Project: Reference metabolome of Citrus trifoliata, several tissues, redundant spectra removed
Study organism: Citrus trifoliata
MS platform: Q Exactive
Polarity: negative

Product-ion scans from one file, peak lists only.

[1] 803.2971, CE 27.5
59.0125[4.20];69.0332[12.40];71.0125[3.00];79.0175[2.80];85.0283[2.20];95.0125[2.10];97.0283[8.00];101.0232[2.50];107.0127[11.10];123.0076[2.60];125.0233[19.60];135.0077[57.08];136.0111[2.10];151.0028[2.10];166.0262[4.80];167.0340[100.00];168.0371[3.80];371.0969[5.50];387.2024[4.40]

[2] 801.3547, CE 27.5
57.0332[3.70];59.0125[20.90];71.0125[6.70];73.0282[2.00];83.0490[4.40];85.0283[5.90];89.0233[3.60];93.0333[2.50];97.0648[4.20];101.0230[5.60];103.0390[5.20];108.0207[3.40];113.0232[2.70];116.0495[2.10];119.0494[2.30];134.0364[2.00];137.0232[2.10];152.0105[3.20];160.0395[56.79];161.0429[18.60];163.1121[4.90];179.1431[3.60];193.0493[2.30];195.1384[17.50];205.0506[2.00];223.1335[17.20];241.1441[100.00];242.1474[9.20];265.0930[8.60];269.0446[2.00];283.1550[54.88];284.1588[3.70];509.2019[2.10];595.2382[2.70];757.2916[16.39];758.2906[3.20]

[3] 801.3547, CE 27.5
57.0332[23.71];59.0125[14.70];71.0125[6.10];72.0204[2.40];73.0283[2.10];83.0489[19.10];85.0283[2.20];87.0439[71.39];95.0491[2.60];97.0646[14.20];101.0230[2.70];113.0595[9.00];137.0963[13.31];147.0802[2.40];149.0964[2.70];153.0911[9.50];165.1275[6.90];195.1384[28.00];219.1389[4.90];237.1492[100.00];238.1523[7.40];239.1286[6.00];281.1394[39.60];282.1432[2.60];431.2267[2.80];509.2024[5.60]

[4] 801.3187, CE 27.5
57.0332[4.00];59.0125[11.60];69.0332[2.20];71.0125[9.00];73.0281[2.30];85.0282[18.99];89.0230[3.20];101.0232[3.80];103.0389[32.10];113.0234[2.80];121.0284[44.19];127.0754[4.20];135.0441[22.71];137.0600[2.80];139.1121[5.20];152.0109[3.30];155.0704[4.10];163.0394[2.70];166.0262[2.00];181.0493[2.20];183.1016[8.00];197.1173[3.20];225.1129[5.40];265.0928[7.60];268.0370[5.30];269.0450[14.90];369.1187[58.30];370.1224[5.60];431.1918[100.00];432.1951[11.00];619.1649[6.40];757.2957[2.00]

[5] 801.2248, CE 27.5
59.0125[19.10];61.9869[6.00];65.0020[23.40];71.0125[11.40];83.0125[11.20];85.0284[6.20];93.0332[5.10];101.0231[7.20];107.0126[32.30];108.0207[7.30];109.0288[5.90];119.0490[12.70];121.0285[6.70];125.0232[7.40];135.0441[66.60];149.0233[10.00];151.0027[100.00];161.0233[7.60];163.0390[6.80];164.0468[6.30];175.0025[6.50];177.0181[5.30];190.0265[10.10];205.0499[10.80];223.0596[5.90];255.0300[6.00];269.0449[6.90];272.0555[7.40];284.0320[8.50];285.0398[10.70];287.0549[6.00];577.1581[7.90];595.1660[47.41];596.1689[4.80];665.1723[11.30];801.2131[24.90]

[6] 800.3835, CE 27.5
59.0124[2.60];60.9917[17.30];88.9867[100.00];285.0764[2.70]

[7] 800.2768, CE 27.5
116.0495[4.60];160.0395[100.00];161.0430[4.00];269.0451[3.40];289.1448[2.90];433.1860[2.70];594.2336[3.30];638.2388[3.40];800.2774[9.70]

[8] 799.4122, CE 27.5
57.0332[6.90];59.0125[100.00];61.9870[9.80];71.0125[30.49];73.0281[8.60];83.0125[3.50];85.0282[18.90];89.0231[20.30];101.0232[17.90];103.0389[29.71];106.0411[7.80];107.0494[5.50];113.0232[10.80];119.0340[7.70];119.0491[4.40];121.0647[3.30];149.0233[3.40];161.0238[5.40];161.0443[4.30];179.0555[6.60];215.1434[28.10];241.1230[16.10];259.1336[17.80];265.0926[36.01];285.1129[21.70];345.1346[5.30];459.2756[15.20];460.2794[3.30];533.2012[8.60];551.2107[8.70];621.3274[80.08];622.3301[15.20];639.3379[20.70];640.3445[3.70];681.3475[9.90];713.2639[6.50]

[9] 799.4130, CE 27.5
57.0332[5.20];59.0125[100.00];61.9870[8.00];71.0125[29.30];72.9920[3.40];73.0282[7.30];83.0124[4.00];85.0282[20.10];89.0232[18.01];101.0232[18.10];103.0389[30.49];106.0412[8.90];107.0493[5.00];113.0232[11.80];119.0339[7.20];119.0490[4.00];121.0648[3.80];138.0313[3.30];161.0234[4.90];161.0446[4.40];179.0556[7.10];215.1435[27.81];216.1472[3.40];241.1231[17.10];259.1339[18.10];265.0927[32.20];285.1131[20.90];345.1336[5.40];459.2749[18.20];533.2021[8.80];551.2127[7.50];621.3274[71.92];622.3322[13.70];639.3396[19.40];681.3485[7.70];713.2670[6.10]

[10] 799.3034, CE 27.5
57.0332[7.20];59.0125[58.11];61.9869[4.20];71.0125[24.80];73.0279[3.60];85.0282[18.10];89.0231[18.01];101.0231[12.60];103.0389[44.19];106.0412[13.10];107.0494[5.30];113.0232[9.10];119.0339[6.80];121.0646[5.00];125.0231[3.90];147.0803[4.50];149.0232[3.50];159.0801[3.50];179.0547[4.30];215.1435[39.21];241.1229[26.49];259.1339[25.00];265.0927[46.19];285.1131[32.01];301.1439[4.10];345.1345[7.90];459.2740[6.80];533.2016[15.60];551.2131[11.20];621.3279[31.49];622.3298[3.90];639.3365[10.00];653.2457[3.40];681.3465[3.60];713.2662[9.00];799.3018[100.00]

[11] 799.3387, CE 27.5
57.0332[28.00];59.0125[10.60];71.0126[4.70];72.0203[2.50];83.0489[21.59];87.0439[72.90];95.0489[2.90];97.0646[15.20];98.0360[2.10];113.0596[9.40];135.0803[2.70];137.0962[17.70];139.0756[2.10];149.0961[3.20];153.0911[12.90];165.1277[7.00];195.1383[30.40];196.1418[2.00];219.1386[5.00];225.1489[2.60];237.1492[100.00];238.1527[7.60];239.1283[7.20];281.1393[32.50];282.1428[3.00];369.1920[2.20];429.2128[2.20]

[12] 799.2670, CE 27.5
59.0125[28.00];71.0125[18.90];73.0281[4.10];85.0282[15.00];89.0231[12.50];101.0232[10.10];103.0389[25.10];106.0413[9.00];107.0489[4.70];108.0206[4.00];113.0232[6.20];119.0340[5.30];119.0490[7.50];147.0804[4.90];149.0230[3.20];152.0105[3.70];159.0804[3.20];163.0394[3.80];215.1436[24.50];241.1229[48.61];242.1264[3.90];259.1337[14.40];265.0926[47.71];269.0460[4.50];284.0331[5.70];285.0425[7.70];285.1129[49.19];286.1162[3.20];293.0452[3.40];345.1340[5.00];533.2025[17.80];551.2122[100.00];552.2164[15.00];611.2756[9.40];755.2756[20.10];756.2786[5.30]

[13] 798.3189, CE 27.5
58.0285[13.00];70.0285[5.70];72.0077[3.90];91.0542[2.20];147.0441[23.71];164.0708[67.48];165.0740[2.70];206.0816[100.00];207.0850[5.40];269.0455[4.90];385.1868[3.50]

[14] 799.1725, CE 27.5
67.0176[2.80];73.0282[5.40];97.0283[4.90];111.0076[12.00];119.0491[67.19];120.0526[2.40];143.0340[13.40];163.0392[100.00];164.0425[4.00];169.0133[16.10]

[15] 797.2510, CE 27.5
57.0332[6.00];59.0125[18.10];61.9869[4.20];71.0125[24.60];73.0281[3.50];85.0282[12.70];89.0231[5.50];93.0334[14.60];99.0440[2.90];101.0232[6.30];103.0389[25.71];106.0414[5.30];107.0492[6.00];108.0203[2.60];113.0232[4.70];119.0491[3.20];121.0283[2.70];137.0234[5.40];149.0237[3.50];150.0316[3.50];182.0211[2.70];211.1119[5.70];213.1279[12.20];239.1067[4.60];257.1180[21.20];265.0929[10.00];283.0975[4.00];301.1079[25.00];343.1183[10.10];531.1873[21.59];532.1904[2.70];549.1976[100.00];550.2014[12.81];591.2090[3.30];753.2562[13.31];754.2574[3.00]

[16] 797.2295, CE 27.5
59.0125[4.30];61.9870[3.60];71.0125[2.70];119.0129[2.40];121.0284[13.40];147.0444[3.50];149.0234[65.58];150.0264[2.80];163.0392[2.10];164.0470[49.71];175.0027[13.79];179.0706[5.80];190.0264[28.10];191.0302[2.10];193.0131[2.70];205.0499[33.79];208.0369[6.80];223.0606[91.89];224.0638[5.00];268.0375[65.38];269.0413[5.90];283.0609[100.00];284.0641[7.50];411.1292[4.20];513.1622[2.50];797.2278[21.50]

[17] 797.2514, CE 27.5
57.0331[4.40];59.0125[19.10];61.9870[4.10];71.0125[26.90];73.0282[4.60];85.0282[12.70];89.0233[4.00];93.0333[16.60];99.0437[4.20];101.0232[8.40];103.0389[23.40];106.0413[4.90];107.0490[4.50];108.0203[2.60];113.0232[4.40];119.0488[3.90];137.0234[7.00];149.0233[3.30];152.0102[2.60];211.1121[7.60];213.1278[19.20];239.1074[9.40];257.1179[16.39];265.0920[4.50];271.1339[2.60];283.0966[7.50];299.1278[5.30];301.1081[33.69];343.1179[12.60];403.1371[2.60];531.1870[24.50];532.1892[3.10];549.1976[100.00];550.2008[15.30];753.2543[16.50];754.2586[3.70]

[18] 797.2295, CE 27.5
93.0332[2.00];119.0126[3.40];121.0284[15.80];147.0440[3.70];149.0234[78.61];150.0266[2.40];163.0392[2.30];164.0469[51.90];165.0500[2.10];175.0027[15.20];179.0704[4.70];190.0263[32.40];193.0134[3.20];205.0500[34.01];206.0533[2.50];208.0370[7.20];223.0606[99.12];224.0640[5.00];268.0374[73.68];269.0412[7.00];283.0609[100.00];284.0644[8.30];351.1092[2.20];411.1297[4.20];797.2279[21.90]

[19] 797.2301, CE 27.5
59.0125[23.10];61.9870[8.50];65.0019[5.40];71.0125[15.30];83.0127[5.80];85.0281[7.20];89.0232[5.20];93.0333[28.00];101.0232[7.60];103.0390[6.20];107.0128[8.60];108.0206[7.50];109.0280[4.10];113.0232[5.60];117.0334[6.40];119.0491[10.60];121.0285[5.90];125.0233[6.90];137.0235[38.79];149.0235[15.00];151.0028[15.41];152.0107[5.60];164.0467[10.90];175.0029[16.20];190.0264[35.30];205.0500[43.90];223.0607[25.10];268.0375[100.00];269.0451[77.39];270.0491[5.80];271.0611[19.80];283.0609[75.68];284.0644[6.20];559.1442[14.00];635.3801[12.40];797.2238[56.01]

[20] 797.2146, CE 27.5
59.0125[9.30];71.0125[5.20];73.0281[3.60];85.0283[2.60];93.0333[16.70];96.9588[2.00];99.0439[3.70];101.0232[3.70];103.0389[2.10];106.0412[7.40];107.0491[5.00];137.0597[2.00];138.0313[2.10];150.0316[2.40];160.0393[3.50];182.0210[2.10];211.1122[8.90];213.1279[19.80];239.1070[7.70];257.1180[18.40];283.0971[4.40];301.1079[100.00];302.1113[8.60];343.1186[9.20];505.1716[20.20];506.1750[3.20]

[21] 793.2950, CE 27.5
73.0281[6.10];75.0074[2.00];99.9245[10.20];116.9274[100.00];117.0181[11.30];117.9274[4.60]

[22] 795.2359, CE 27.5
57.0333[10.95];59.0125[93.83];61.9871[9.75];71.0125[63.28];73.0282[28.39];83.0124[15.76];85.0282[51.73];87.0075[9.14];89.0232[27.19];93.0335[10.47];101.0232[38.51];103.0388[61.63];108.0205[75.21];109.0285[26.47];111.0074[8.90];113.0233[21.53];119.0340[12.76];119.0492[8.78];121.0284[7.82];137.0233[10.59];152.0105[76.38];153.0184[24.06];160.0395[9.27];161.0445[8.42];163.0396[6.86];179.0343[7.82];187.1124[7.70];205.0504[7.22];205.1227[12.03];265.0924[47.18];269.0456[6.98];307.1039[25.51];315.0724[12.15];411.1645[11.31];751.2418[100.00];752.2482[21.42]

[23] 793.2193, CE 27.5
59.0124[11.50];67.0176[3.20];71.0125[8.00];72.9917[9.30];73.0281[7.80];83.0125[4.10];85.0281[10.00];89.0230[4.50];93.0334[3.60];96.9586[2.30];97.0283[3.90];101.0232[7.30];103.0388[9.90];108.0204[5.80];109.0285[4.10];111.0076[49.51];113.0233[3.30];119.0491[71.29];120.0524[3.50];123.0436[2.10];143.0339[14.40];152.0107[5.50];154.9974[4.80];160.0395[4.20];163.0391[100.00];164.0429[3.30];169.0132[20.40];173.0081[9.70];187.0239[3.30];205.0345[43.80];265.0926[31.40];285.0399[2.90];357.0979[4.30];605.1871[16.50];606.1886[2.60];631.2078[3.60]

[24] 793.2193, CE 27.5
59.0124[11.50];67.0176[3.20];71.0125[8.00];72.9917[9.30];73.0281[7.80];83.0125[4.10];85.0281[10.00];89.0230[4.50];93.0334[3.60];96.9586[2.30];97.0283[3.90];101.0232[7.30];103.0388[9.90];108.0204[5.80];109.0285[4.10];111.0076[49.51];113.0233[3.30];119.0491[71.29];120.0524[3.50];123.0436[2.10];143.0339[14.40];152.0107[5.50];154.9974[4.80];160.0395[4.20];163.0391[100.00];164.0429[3.30];169.0132[20.40];173.0081[9.70];187.0239[3.30];205.0345[43.80];265.0926[31.40];285.0399[2.90];357.0979[4.30];605.1871[16.50];606.1886[2.60];631.2078[3.60]

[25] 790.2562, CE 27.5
73.0281[4.20];97.0284[2.60];111.0077[10.20];119.0492[50.49];143.0340[12.20];163.0392[100.00];164.0427[3.60];169.0133[16.89];187.0244[2.30]

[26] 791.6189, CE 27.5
457.3684[100.00];458.3718[16.60]

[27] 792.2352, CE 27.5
59.0125[4.10];71.0126[2.10];116.0493[2.30];160.0394[100.00];161.0432[3.90];204.0293[3.80];218.0451[4.60];246.0404[3.40];265.0923[4.00];322.0934[4.00];366.0826[15.30];612.1717[2.00];630.1818[3.70];792.2330[10.10]

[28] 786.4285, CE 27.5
59.0125[15.60];61.9870[100.00];209.1177[2.30];623.4156[3.70]

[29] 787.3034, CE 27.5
57.0331[4.30];59.0125[97.71];61.9870[4.70];71.0125[29.81];73.0281[11.00];83.0124[4.30];85.0282[24.30];87.0074[2.90];89.0232[12.10];93.0333[3.00];101.0232[22.50];103.0389[20.10];108.0204[3.20];113.0232[11.30];119.0339[5.30];119.0489[3.50];121.0284[62.30];135.0441[33.79];153.0912[3.50];161.0445[7.40];163.0391[4.90];165.0546[3.00];217.1074[8.10];269.0453[7.00];295.1030[7.70];313.1140[3.80];313.1654[5.20];331.1764[12.40];369.1188[100.00];370.1217[8.90];373.1866[15.00];431.1709[3.50];449.1818[12.50];491.1919[6.80];743.4060[5.20];787.3088[3.90]

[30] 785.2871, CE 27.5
57.0332[3.50];59.0125[31.20];71.0125[17.30];73.0281[3.10];83.0125[2.10];85.0282[16.70];87.0075[2.10];89.0231[15.20];93.0332[2.00];101.0231[11.30];103.0389[32.01];106.0412[2.70];113.0232[6.80];119.0339[5.70];119.0484[2.30];151.0024[2.90];159.0805[4.60];245.1534[2.70];265.0926[43.99];266.0955[2.00];271.0609[2.10];273.1502[2.40];289.1446[2.20];407.2069[2.40];433.1867[3.20];451.1965[6.20];475.1981[5.80];493.2080[10.70];535.2187[7.00];595.2400[2.00];741.2971[100.00];742.3005[17.40]

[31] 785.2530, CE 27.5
59.0125[24.90];61.9869[2.10];71.0125[17.80];73.0281[15.30];83.0126[5.40];85.0282[5.70];87.0074[2.10];89.0230[4.30];93.0333[4.50];101.0232[12.30];106.0412[8.60];107.0493[3.60];108.0204[3.50];113.0232[5.80];119.0489[2.20];138.0311[4.30];150.0309[2.20];152.0105[3.30];175.1119[3.20];182.0214[2.40];205.0502[2.10];215.1437[2.60];227.1438[6.90];245.1541[5.90];269.0453[2.80];271.1331[4.40];273.1484[2.50];285.0404[4.80];289.1443[100.00];290.1479[9.40];303.1606[2.90];331.1545[14.40];433.1862[4.30];451.1971[3.50];493.2077[83.69];494.2112[11.00]

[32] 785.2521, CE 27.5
59.0125[25.61];71.0125[13.79];73.0281[10.50];83.0125[3.40];85.0281[4.40];89.0231[6.00];93.0332[2.10];101.0232[11.30];106.0413[4.70];113.0232[4.20];119.0491[2.00];151.0025[3.00];159.0805[3.60];227.1434[3.50];229.1596[3.20];245.1541[4.80];265.0923[2.60];271.1340[4.60];273.1496[5.20];289.1444[4.20];407.2068[5.00];433.1864[5.50];451.1971[12.70];475.1971[8.60];493.2076[100.00];494.2109[14.79];535.2178[6.20];697.2703[6.10];741.2971[4.00]

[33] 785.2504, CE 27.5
59.0125[25.20];61.9870[8.00];71.0125[15.91];73.0282[14.79];83.0125[4.00];85.0281[4.10];89.0231[2.40];101.0232[11.40];113.0231[5.60];119.0491[3.00];121.0279[3.30];122.0363[17.20];136.0155[7.90];151.0029[4.70];175.0755[8.10];205.0494[2.10];219.0656[2.90];243.1386[2.40];245.1543[36.40];246.1579[3.90];271.0604[2.30];285.1497[2.20];289.1444[79.98];290.1480[8.10];331.1541[14.20];373.1659[2.00];433.1848[3.20];493.2078[100.00];494.2113[13.50];697.2709[55.62];698.2738[10.10]

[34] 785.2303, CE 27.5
59.0125[9.20];61.9870[6.80];65.0019[22.09];71.0127[7.90];83.0126[10.30];85.0282[4.30];93.0333[9.20];107.0126[29.59];108.0208[9.20];109.0285[4.80];117.0333[4.50];119.0491[43.90];121.0286[4.90];125.0232[8.30];145.0286[14.79];149.0234[19.80];151.0026[100.00];152.0107[9.60];164.0470[11.70];165.0186[5.50];175.0028[18.20];176.0099[5.40];177.0186[8.70];190.0262[38.89];191.0332[7.30];205.0499[52.00];223.0606[12.00];268.0381[6.20];269.0444[16.50];270.0488[9.10];271.0612[59.08];561.1599[12.30];579.1714[33.11];580.1745[5.30];665.1733[6.50];785.2209[51.42]

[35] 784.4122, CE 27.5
59.0125[26.81];61.9870[100.00];71.0126[2.70];617.4060[5.20];635.4177[3.00];677.4262[8.60];678.4281[2.20]

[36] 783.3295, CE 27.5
59.0125[100.00];71.0125[9.60];73.0281[2.70];83.0126[2.00];85.0282[5.00];89.0232[4.80];101.0233[7.20];113.0232[4.70];119.0491[3.20];151.0028[7.20];161.0448[2.30];271.0613[8.20];287.1496[2.70];305.1602[10.50];347.1709[13.60];417.1556[2.20];475.1248[4.90];579.1706[3.40];621.1848[2.60]

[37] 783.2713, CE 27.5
57.0332[5.90];59.0125[29.30];71.0125[13.50];73.0282[3.50];83.0123[2.10];85.0282[18.51];87.0076[2.70];89.0230[2.50];101.0232[6.50];103.0388[29.00];113.0234[3.50];119.0490[2.20];190.0264[3.30];205.0505[2.50];225.1271[3.10];243.1384[2.10];255.1232[2.70];269.0453[3.60];269.1190[2.60];271.1337[3.40];287.1290[2.70];431.1705[8.60];449.1817[10.50];463.1968[2.90];473.1824[3.60];491.1918[11.50];533.2017[3.40];739.2802[100.00];740.2836[20.40]

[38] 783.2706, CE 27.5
59.0125[9.30];65.0018[4.40];71.0125[5.20];83.0125[2.20];85.0282[4.50];93.0332[2.70];101.0233[2.10];107.0127[6.10];108.0204[2.10];111.0075[2.70];119.0491[8.10];121.0285[2.10];125.0230[2.10];135.0440[2.30];137.0232[6.40];145.0283[2.00];151.0027[35.01];152.0098[2.80];164.0105[2.30];165.0184[2.90];166.0262[42.70];167.0340[3.40];177.0187[3.70];179.0338[3.10];181.0497[59.72];182.0524[3.30];196.0005[3.00];271.0612[18.01];387.1078[8.80];402.1317[6.80];417.1551[100.00];418.1584[11.10];475.1242[4.10];579.1710[25.29];580.1733[4.20];621.1788[8.60]

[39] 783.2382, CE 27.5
59.0125[30.49];61.9870[3.70];71.0125[12.70];73.0281[5.80];83.0124[2.90];85.0282[7.80];89.0232[4.90];93.0333[2.80];101.0232[11.40];113.0233[5.40];119.0494[2.60];121.0284[2.40];149.0234[6.00];164.0469[3.80];175.0025[2.80];176.0101[2.70];190.0263[6.90];191.0341[3.10];205.0500[5.70];223.0610[2.50];225.1281[4.90];243.1380[3.10];268.0371[10.10];269.0453[42.09];269.1179[3.00];270.0491[3.30];271.1337[4.70];283.0617[3.90];287.1285[5.00];405.1931[2.60];431.1697[7.30];449.1812[17.90];473.1813[3.30];491.1920[100.00];492.1952[12.30];533.1987[2.50]

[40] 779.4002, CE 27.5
59.0125[3.20];71.0489[2.60];109.0647[9.40];111.0440[3.70];127.0753[2.00];167.1067[2.30];195.1385[2.10];245.1909[4.30];287.1648[2.10];289.1808[100.00];290.1843[8.10];307.1912[18.20]
